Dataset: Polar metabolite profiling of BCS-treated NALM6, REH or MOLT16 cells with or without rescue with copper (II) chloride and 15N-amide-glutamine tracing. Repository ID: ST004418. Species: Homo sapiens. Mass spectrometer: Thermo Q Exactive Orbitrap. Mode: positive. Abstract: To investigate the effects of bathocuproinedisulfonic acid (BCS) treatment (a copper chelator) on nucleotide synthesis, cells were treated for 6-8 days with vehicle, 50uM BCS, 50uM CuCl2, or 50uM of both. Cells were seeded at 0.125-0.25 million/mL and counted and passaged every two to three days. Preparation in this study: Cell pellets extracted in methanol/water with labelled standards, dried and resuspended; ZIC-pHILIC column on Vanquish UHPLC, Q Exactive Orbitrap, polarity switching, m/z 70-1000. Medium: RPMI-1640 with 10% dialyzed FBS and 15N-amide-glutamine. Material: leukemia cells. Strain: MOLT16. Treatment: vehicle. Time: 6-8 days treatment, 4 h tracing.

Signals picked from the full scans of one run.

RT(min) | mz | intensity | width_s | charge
0.25 | 85.076 | 1.6e5 | 6 | -
0.40 | 85.076 | 1.9e5 | 6 | -
0.59 | 85.076 | 1.8e5 | 6 | -
0.90 | 237.196 | 4.3e5 | 92 | 1
1.00 | 154.990 | 1.0e5 | 25 | -
1.34 | 182.191 | 4.0e5 | 62 | -
1.34 | 85.076 | 1.8e5 | 6 | -
1.60 | 140.082 | 2.3e5 | 15 | -
1.60 | 137.082 | 2.0e5 | 8 | -
1.60 | 146.165 | 1.4e5 | 5 | -
1.60 | 179.093 | 9.8e4 | 9 | -
1.60 | 163.098 | 6.5e4 | 6 | -
1.65 | 909.543 | 3.4e5 | 12 | 1
1.67 | 932.620 | 2.5e5 | 10 | 1
1.67 | 339.288 | 2.1e5 | 12 | -
1.67 | 864.568 | 1.9e5 | 7 | 1
1.67 | 603.534 | 1.8e5 | 13 | -
1.67 | 87.839 | 1.4e5 | 7 | -
1.67 | 863.556 | 1.4e5 | 6 | -
1.67 | 886.553 | 1.3e5 | 6 | -
1.67 | 928.588 | 1.0e5 | 6 | -
1.67 | 361.273 | 9.5e4 | 6 | -
1.70 | 762.523 | 9.1e5 | 13 | 1
1.70 | 788.540 | 7.7e5 | 13 | 1
1.70 | 902.571 | 5.5e5 | 10 | 1
1.70 | 869.366 | 4.2e5 | 10 | 1
1.70 | 876.554 | 3.8e5 | 13 | 1
1.70 | 577.518 | 3.3e5 | 12 | -
1.70 | 605.550 | 3.1e5 | 9 | 1
1.70 | 918.369 | 3.1e5 | 12 | 1
1.70 | 100.509 | 2.9e5 | 12 | -
1.70 | 625.515 | 2.7e5 | 13 | -
1.70 | 886.399 | 2.4e5 | 7 | 1
1.70 | 810.525 | 2.2e5 | 9 | -
1.70 | 878.566 | 2.1e5 | 13 | -
1.70 | 369.350 | 2.0e5 | 22 | -
1.70 | 599.504 | 1.6e5 | 7 | -
1.70 | 100.621 | 1.4e5 | 7 | -
1.70 | 834.525 | 1.2e5 | 9 | -
1.72 | 885.363 | 9.0e5 | 10 | 1
